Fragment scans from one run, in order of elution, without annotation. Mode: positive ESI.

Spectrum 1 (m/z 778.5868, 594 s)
-----
116.144	19.74
221.043	11.74
461.292	5.52
461.310	3.31
473.322	26.12
473.345	4.47
479.414	12.94
493.437	4.57
505.405	14.02
505.432	3.47
535.466	6.88
561.470	5.48
589.508	21.66
731.610	11.12
743.613	100.00
743.817	5.60
761.611	10.64
761.656	4.25
-----

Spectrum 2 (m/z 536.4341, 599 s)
-----
107.093	1.74
121.100	2.78
145.098	1.52
173.130	3.32
177.162	6.99
195.110	2.35
281.051	18.23
346.256	5.47
415.035	10.28
429.345	5.22
444.344	2.66
444.362	5.95
444.378	25.76
444.407	2.66
503.091	2.83
503.118	1.89
534.720	1.94
536.434	100.00
-----

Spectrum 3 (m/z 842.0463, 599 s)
-----
88.113	13.20
561.575	100.00
578.521	33.84
-----

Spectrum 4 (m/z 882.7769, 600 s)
-----
197.081	17.81
198.085	7.97
549.488	13.44
561.488	100.00
563.503	14.11
583.474	9.90
585.487	36.57
587.500	30.08
589.518	10.10
595.471	9.28
597.487	20.72
601.514	9.40
609.485	7.53
611.502	12.62
623.501	24.96
847.708	7.52
864.815	47.16
865.718	87.37
-----

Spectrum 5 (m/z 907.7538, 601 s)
-----
430.080	0.82
561.484	3.80
562.490	3.58
585.503	0.88
586.503	0.85
586.586	0.79
588.480	1.01
606.520	1.16
608.497	1.23
610.481	1.59
650.525	1.11
849.694	12.34
889.793	3.38
889.819	4.90
889.848	2.38
890.733	3.09
890.780	0.90
907.753	100.00
-----

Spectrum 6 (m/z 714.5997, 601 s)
-----
95.086	2.14
177.164	2.41
201.161	4.40
217.206	2.94
233.224	2.37
367.335	29.57
369.351	100.00
385.348	30.25
714.605	86.52
-----

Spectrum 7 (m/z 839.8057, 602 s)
-----
88.113	100.00
89.118	13.02
523.475	11.85
524.470	6.78
550.467	6.94
551.501	57.96
552.502	67.82
552.528	6.09
559.571	7.00
577.521	8.89
578.530	16.01
580.536	52.45
596.463	5.42
762.475	6.13
762.506	8.17
762.540	10.21
774.510	8.23
774.570	6.18
-----

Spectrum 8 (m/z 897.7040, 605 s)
-----
261.220	5.91
337.272	4.65
574.488	4.90
575.499	4.89
576.503	8.74
597.485	35.65
598.489	65.56
599.500	61.20
600.504	97.62
601.517	41.71
602.520	72.84
604.536	4.15
623.499	3.90
624.502	8.77
626.521	5.05
862.733	14.01
880.744	100.00
894.900	5.01
-----

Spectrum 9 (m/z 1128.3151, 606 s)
-----
207.033	0.61
221.084	2.85
281.050	4.08
295.104	1.37
341.016	2.42
355.069	10.24
369.123	0.97
415.040	0.96
429.088	10.16
503.103	3.99
577.130	1.01
651.147	0.80
1111.289	3.08
1124.746	0.51
1128.313	100.00
-----

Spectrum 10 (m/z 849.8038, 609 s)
-----
547.472	9.53
548.473	34.34
549.480	68.22
550.487	92.30
551.495	100.00
552.497	72.59
573.488	9.05
574.492	32.53
575.495	75.57
576.500	80.69
577.509	57.67
578.512	50.72
601.520	5.60
602.522	24.21
603.524	52.96
604.528	58.33
814.732	5.41
832.734	34.74
-----

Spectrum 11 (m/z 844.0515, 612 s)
-----
563.509	20.64
571.473	83.16
826.800	100.00
-----

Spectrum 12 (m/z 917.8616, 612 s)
-----
88.113	68.84
89.116	7.02
265.279	4.81
325.214	4.32
601.516	6.11
602.512	5.62
603.534	11.80
604.533	24.43
605.545	50.33
606.547	100.00
613.610	6.49
615.489	6.02
616.505	4.22
618.509	8.82
637.420	7.78
661.421	7.71
882.764	8.66
900.779	34.87
-----

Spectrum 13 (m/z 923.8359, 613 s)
-----
287.236	7.75
337.271	6.38
339.289	9.12
575.500	18.55
576.504	29.75
600.502	6.51
601.517	55.73
602.520	100.00
603.532	18.71
604.535	34.41
623.500	21.19
624.506	43.95
625.516	21.45
626.520	41.17
649.516	7.68
650.519	20.56
888.749	6.28
906.759	71.15
-----

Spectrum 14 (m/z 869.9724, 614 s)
-----
198.088	26.16
264.262	37.79
265.272	60.57
570.564	55.53
571.473	100.00
572.474	33.36
574.488	37.15
575.505	78.08
588.599	78.95
596.490	56.78
598.577	79.62
599.495	98.67
782.547	26.02
782.573	91.01
811.621	39.73
852.709	63.35
853.736	54.33
-----

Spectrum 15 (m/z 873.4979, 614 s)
-----
261.221	6.73
263.237	6.19
313.273	5.34
339.288	3.47
573.487	35.25
574.490	52.07
575.501	88.96
576.504	100.00
577.517	34.43
578.521	51.05
599.502	73.06
600.505	96.78
601.518	15.27
602.521	27.51
838.736	13.68
855.743	6.61
856.745	84.82
870.979	5.64
-----

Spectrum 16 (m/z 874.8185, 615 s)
-----
261.221	4.13
262.225	3.57
263.235	4.45
573.486	11.70
574.491	35.54
575.498	65.15
576.506	90.34
577.509	100.00
578.521	37.31
579.525	38.52
599.503	22.80
600.506	75.90
601.509	92.42
602.522	14.97
603.525	18.57
839.739	11.55
857.749	84.85
871.978	5.36
-----

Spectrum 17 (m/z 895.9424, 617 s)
-----
88.114	100.00
89.117	37.11
262.239	30.71
575.498	40.96
576.519	22.77
578.373	22.80
578.528	54.75
579.523	44.36
597.492	59.61
598.474	39.43
599.504	37.14
600.496	32.54
827.716	37.82
830.646	27.34
878.773	28.11
878.824	22.50
879.761	45.00
894.232	22.70
-----

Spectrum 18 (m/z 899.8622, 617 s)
-----
339.289	5.93
575.503	13.33
576.506	24.27
578.521	10.20
597.486	7.67
598.490	14.72
599.501	58.23
600.505	92.78
601.517	64.52
602.520	100.00
603.533	29.84
604.536	53.57
625.518	13.73
626.521	31.09
628.536	5.31
864.751	14.36
882.759	97.47
896.910	5.70
-----

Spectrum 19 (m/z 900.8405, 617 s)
-----
575.500	6.92
576.504	16.18
577.508	17.12
578.522	7.72
579.523	7.04
598.488	9.43
599.500	32.03
600.505	70.81
601.511	99.49
602.521	79.34
603.525	97.66
604.537	35.13
605.540	38.94
626.519	18.59
627.526	24.27
865.753	13.32
883.765	100.00
897.908	5.60
-----

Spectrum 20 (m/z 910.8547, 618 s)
-----
262.251	7.23
287.236	7.59
339.289	5.71
563.503	22.33
565.515	6.16
577.521	10.05
589.514	100.00
591.533	22.37
611.503	20.99
612.606	13.14
613.513	17.13
623.501	26.34
625.514	9.51
630.617	9.25
637.517	11.98
828.710	21.48
892.843	80.19
893.752	42.88
-----

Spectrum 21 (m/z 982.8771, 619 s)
-----
102.128	15.15
281.046	0.81
283.041	0.72
343.027	0.77
417.035	0.58
429.084	1.03
504.121	0.85
505.087	0.53
589.507	0.52
601.512	0.55
603.531	1.44
796.721	0.90
848.792	0.52
982.865	100.00
-----

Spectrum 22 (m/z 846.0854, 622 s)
-----
546.587	11.47
547.467	45.91
548.475	57.43
550.495	17.26
551.488	92.14
575.515	100.00
600.500	36.06
828.821	28.25
-----

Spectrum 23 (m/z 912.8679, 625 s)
-----
563.496	10.42
575.498	9.67
577.516	11.36
589.514	11.93
591.529	26.14
599.503	11.18
601.514	11.35
608.857	27.39
609.864	29.78
610.872	25.76
611.877	18.34
612.605	8.76
613.521	23.73
615.535	23.70
625.517	14.43
639.533	12.15
894.860	100.00
895.771	36.87
-----

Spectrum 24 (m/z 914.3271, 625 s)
-----
608.857	3.18
609.864	34.47
610.871	39.09
611.877	28.61
612.883	17.05
613.890	6.95
914.324	100.00
-----

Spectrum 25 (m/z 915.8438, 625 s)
-----
59.063	22.71
609.868	3.58
610.868	41.57
611.876	100.00
612.882	80.49
613.889	31.48
614.891	3.02
-----

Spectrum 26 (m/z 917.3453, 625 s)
-----
611.879	15.30
612.883	89.21
613.891	64.55
614.895	9.63
917.342	100.00
-----

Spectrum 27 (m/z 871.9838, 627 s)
-----
573.481	74.18
573.502	39.04
574.498	97.73
574.582	23.46
575.498	93.88
575.517	31.31
576.490	31.34
589.496	47.52
589.537	43.56
597.508	63.78
598.490	55.86
599.500	55.91
600.499	55.97
601.504	100.00
601.540	24.00
602.529	16.01
854.725	57.23
854.861	19.07
-----

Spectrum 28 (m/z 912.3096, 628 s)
-----
591.531	4.75
599.497	2.19
601.515	3.59
603.530	4.09
605.540	1.50
607.850	20.63
608.855	20.14
609.862	25.02
610.869	13.96
611.874	8.38
612.882	6.54
613.509	1.73
613.888	3.14
625.511	1.68
627.537	2.33
883.784	1.51
894.857	8.82
912.310	100.00
-----

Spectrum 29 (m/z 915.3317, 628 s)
-----
609.863	3.01
610.869	31.52
611.877	35.30
612.880	20.65
613.885	8.22
614.890	0.83
896.873	1.21
915.329	100.00
-----

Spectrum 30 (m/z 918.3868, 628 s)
-----
612.883	13.28
613.888	100.00
614.892	13.37
-----

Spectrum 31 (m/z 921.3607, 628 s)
-----
612.872	7.42
613.894	29.82
614.895	58.51
615.898	100.00
616.898	92.97
632.851	5.02
633.860	7.04
-----

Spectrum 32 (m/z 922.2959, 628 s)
-----
612.876	1.07
613.885	0.60
614.885	1.13
615.880	1.24
616.896	1.57
617.910	1.58
633.857	1.65
922.297	100.00
-----

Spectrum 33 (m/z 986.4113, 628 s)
-----
88.114	14.54
89.076	0.63
102.128	4.83
103.131	1.69
505.102	0.75
842.772	1.93
969.815	4.14
986.412	100.00
-----

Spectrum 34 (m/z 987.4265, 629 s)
-----
88.113	21.09
104.072	4.64
905.747	100.00
-----

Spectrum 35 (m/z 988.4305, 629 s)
-----
88.113	8.76
905.759	5.31
906.749	24.85
930.779	1.47
988.429	100.00
-----

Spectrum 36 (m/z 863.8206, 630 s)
-----
550.490	2.57
561.487	4.73
562.490	8.27
563.501	56.91
564.505	100.00
565.517	23.09
566.522	42.99
575.502	22.63
576.507	46.38
577.519	23.90
578.522	46.31
589.518	40.22
590.521	85.17
591.530	4.37
592.535	12.41
603.534	17.47
604.536	41.98
846.766	7.62
-----

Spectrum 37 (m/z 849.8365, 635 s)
-----
239.242	3.43
265.250	3.40
313.275	5.53
549.481	36.23
549.513	5.59
549.757	4.89
550.492	34.73
551.502	79.20
552.502	44.59
575.506	34.93
576.502	77.98
577.516	100.00
578.517	29.28
603.530	7.04
604.543	20.88
605.539	7.05
833.752	6.02
848.072	9.49
-----

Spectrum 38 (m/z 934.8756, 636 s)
-----
74.098	1.39
88.112	1.12
102.129	13.39
577.519	1.84
629.529	0.86
649.519	1.37
652.552	0.56
917.554	0.59
931.771	3.19
931.851	0.90
934.864	100.00
-----

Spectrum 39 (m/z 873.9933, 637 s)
-----
573.506	15.67
574.477	12.08
574.491	23.52
574.591	6.97
575.499	74.36
576.503	100.00
576.545	10.48
577.515	8.74
578.512	15.74
599.503	30.27
600.508	64.52
601.529	21.15
602.508	14.28
602.551	5.35
603.551	5.36
855.851	6.38
856.681	6.39
856.743	63.24
-----

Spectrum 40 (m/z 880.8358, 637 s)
-----
550.493	3.20
576.500	3.78
577.509	12.69
578.517	38.45
579.523	80.60
580.528	100.00
581.532	65.73
582.541	9.28
583.542	4.74
603.542	2.84
604.540	16.03
605.538	47.82
606.540	67.34
607.545	44.36
608.567	2.69
863.766	2.97
863.796	4.19
878.007	3.50
-----

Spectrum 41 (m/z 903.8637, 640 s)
-----
265.252	2.15
576.505	2.84
577.515	2.88
578.521	4.74
601.517	32.87
602.520	59.20
603.532	64.38
604.535	100.00
605.549	28.26
606.551	52.07
629.547	3.95
630.552	8.79
868.778	2.92
886.791	19.51
900.925	2.82
-----

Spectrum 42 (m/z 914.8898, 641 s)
-----
264.267	13.26
287.236	7.84
591.526	11.81
593.544	74.27
601.514	30.67
613.514	21.53
614.615	8.31
614.644	8.31
615.534	47.61
617.547	36.42
627.535	20.22
630.612	10.97
632.636	29.53
634.651	9.78
896.878	100.00
897.775	17.04
897.813	8.59
907.771	9.68
-----

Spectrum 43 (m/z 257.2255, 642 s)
-----
91.058	5.28
131.086	12.68
135.119	10.72
147.115	4.48
161.138	17.57
173.139	14.58
257.223	100.00
-----

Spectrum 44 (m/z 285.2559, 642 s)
-----
88.112	34.87
181.005	100.00
226.988	18.66
285.254	83.68
-----

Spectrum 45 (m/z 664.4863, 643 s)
-----
147.113	8.25
161.130	2.47
369.353	100.00
377.256	5.66
496.268	32.45
496.298	2.16
552.317	6.85
552.345	9.13
608.382	45.51
629.523	4.87
629.652	2.44
-----

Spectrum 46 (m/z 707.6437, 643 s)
-----
59.058	2.32
59.064	13.98
707.643	100.00
-----

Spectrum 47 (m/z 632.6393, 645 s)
-----
252.270	1.04
264.268	30.44
282.269	3.86
614.610	4.89
614.637	0.81
632.635	100.00
-----

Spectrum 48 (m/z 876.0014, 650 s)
-----
263.237	3.33
313.275	4.27
314.278	2.67
573.476	3.37
574.487	3.85
575.503	45.52
576.508	100.00
576.562	4.34
577.519	59.50
578.520	84.44
601.515	39.96
601.557	3.13
602.521	95.07
603.537	16.75
604.532	13.03
840.727	4.08
858.731	4.12
858.765	14.26
-----

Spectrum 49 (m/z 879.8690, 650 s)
-----
577.519	54.75
578.523	93.27
579.535	51.74
580.538	91.15
605.550	51.06
606.555	100.00
862.793	4.37
877.010	2.40
-----

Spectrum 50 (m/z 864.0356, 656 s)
-----
562.528	2.01
563.538	46.71
564.539	97.54
565.554	2.56
566.553	3.68
577.517	12.20
578.518	19.45
589.553	39.05
590.556	100.00
604.534	5.54
846.799	26.62
-----

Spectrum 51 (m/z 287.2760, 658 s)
-----
93.073	14.58
95.089	73.65
175.156	100.00
270.237	74.50
270.274	74.50
-----

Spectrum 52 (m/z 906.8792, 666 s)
-----
577.517	9.28
579.538	4.91
605.547	100.00
607.562	55.44
633.576	16.10
-----

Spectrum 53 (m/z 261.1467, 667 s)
-----
98.976	34.52
159.001	100.00
159.038	25.00
201.065	56.25
242.966	15.46
-----

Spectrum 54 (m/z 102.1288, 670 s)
-----
57.073	1.40
58.068	7.12
60.047	47.36
60.083	30.08
72.083	1.24
74.098	4.68
102.128	100.00
-----

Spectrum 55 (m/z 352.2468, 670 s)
-----
74.098	100.00
86.097	2.08
335.220	2.73
352.248	52.00
-----

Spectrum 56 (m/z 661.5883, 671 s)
-----
293.244	8.64
301.138	21.63
301.166	6.26
383.327	11.29
661.583	100.00
-----

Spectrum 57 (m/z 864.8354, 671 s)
-----
563.538	22.94
565.550	68.51
577.523	9.34
579.533	4.04
591.566	100.00
593.585	5.46
605.549	3.47
619.610	3.45
782.531	3.12
847.813	12.13
864.831	77.00
-----

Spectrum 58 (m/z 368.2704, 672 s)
-----
88.113	100.00
89.117	53.86
90.118	12.06
101.058	3.33
-----

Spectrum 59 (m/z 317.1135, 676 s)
-----
88.116	20.67
102.090	3.71
102.128	11.13
256.964	100.00
-----

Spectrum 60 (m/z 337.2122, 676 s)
-----
59.063	100.00
254.156	6.04
254.985	2.02
-----

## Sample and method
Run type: pooled QC
Method: positive mode QTOF
Title: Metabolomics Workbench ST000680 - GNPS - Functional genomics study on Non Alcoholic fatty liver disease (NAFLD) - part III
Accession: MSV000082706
